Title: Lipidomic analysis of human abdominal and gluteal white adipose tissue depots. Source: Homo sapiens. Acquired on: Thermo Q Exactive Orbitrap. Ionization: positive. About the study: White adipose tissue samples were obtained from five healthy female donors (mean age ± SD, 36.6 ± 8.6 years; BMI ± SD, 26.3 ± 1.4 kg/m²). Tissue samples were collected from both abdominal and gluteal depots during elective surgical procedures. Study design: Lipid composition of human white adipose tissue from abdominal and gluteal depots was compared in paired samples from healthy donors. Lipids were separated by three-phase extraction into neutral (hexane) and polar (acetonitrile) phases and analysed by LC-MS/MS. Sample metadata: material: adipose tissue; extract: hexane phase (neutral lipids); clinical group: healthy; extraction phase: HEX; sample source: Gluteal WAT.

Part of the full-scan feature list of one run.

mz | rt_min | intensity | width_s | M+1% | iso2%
564.5071 | 22.28 | 4.1e5 | 24 | - | -
636.5555 | 22.28 | 3.6e5 | 29 | - | -
954.7382 | 22.28 | 3.3e5 | 10 | - | -
628.5521 | 22.28 | 3.0e5 | 34 | - | -
283.2633 | 22.28 | 2.8e5 | 21 | - | -
383.2044 | 22.28 | 2.8e5 | 21 | - | -
698.2568 | 22.28 | 2.1e5 | 16 | - | -
937.7403 | 22.32 | 1.1e6 | 21 | 71 | -
885.7277 | 22.32 | 1.1e6 | 18 | 59 | -
874.8230 | 22.32 | 6.9e5 | 18 | 64 | -
563.5039 | 22.32 | 5.9e5 | 31 | - | -
680.4823 | 22.32 | 5.4e5 | 34 | - | -
685.4925 | 22.32 | 2.6e5 | 18 | - | -
251.2006 | 22.32 | 2.2e5 | 24 | - | -
945.8646 | 22.36 | 1.3e6 | 29 | - | -
935.8602 | 22.36 | 1.3e6 | 18 | - | -
865.8754 | 22.36 | 8.8e5 | 13 | - | -
1002.9025 | 22.36 | 4.9e5 | 13 | - | -
752.6399 | 22.36 | 4.6e5 | 31 | - | -
834.7585 | 22.36 | 3.7e5 | 13 | - | -
420.3326 | 22.36 | 3.0e5 | 232 | - | -
309.2062 | 22.36 | 1.4e5 | 18 | - | -
820.7762 | 22.41 | 1.1e6 | 16 | 53 | -
993.7693 | 22.41 | 7.6e5 | 11 | 65 | 64
1071.7726 | 22.41 | 6.2e5 | 13 | - | -
970.8805 | 22.41 | 5.8e5 | 16 | 97 | -
369.1254 | 22.41 | 4.2e5 | 24 | - | -
419.3156 | 22.41 | 3.1e5 | 24 | - | -
610.1846 | 22.41 | 2.6e5 | 21 | - | -
823.7966 | 22.45 | 7.2e5 | 13 | - | -
613.5595 | 22.45 | 3.7e5 | 34 | - | -
343.2955 | 22.45 | 2.3e5 | 24 | - | -
281.2480 | 22.45 | 2.3e5 | 26 | - | -
618.3492 | 22.45 | 2.3e5 | 31 | - | -
429.3723 | 22.50 | 3.0e5 | 11 | - | -
967.7417 | 22.54 | 6.0e5 | 18 | - | -
861.7756 | 22.54 | 5.0e5 | 13 | - | -
284.3314 | 22.54 | 3.6e5 | 45 | - | -
684.4903 | 22.58 | 3.7e5 | 87 | - | -
976.8848 | 22.63 | 9.3e5 | 21 | 85 | -
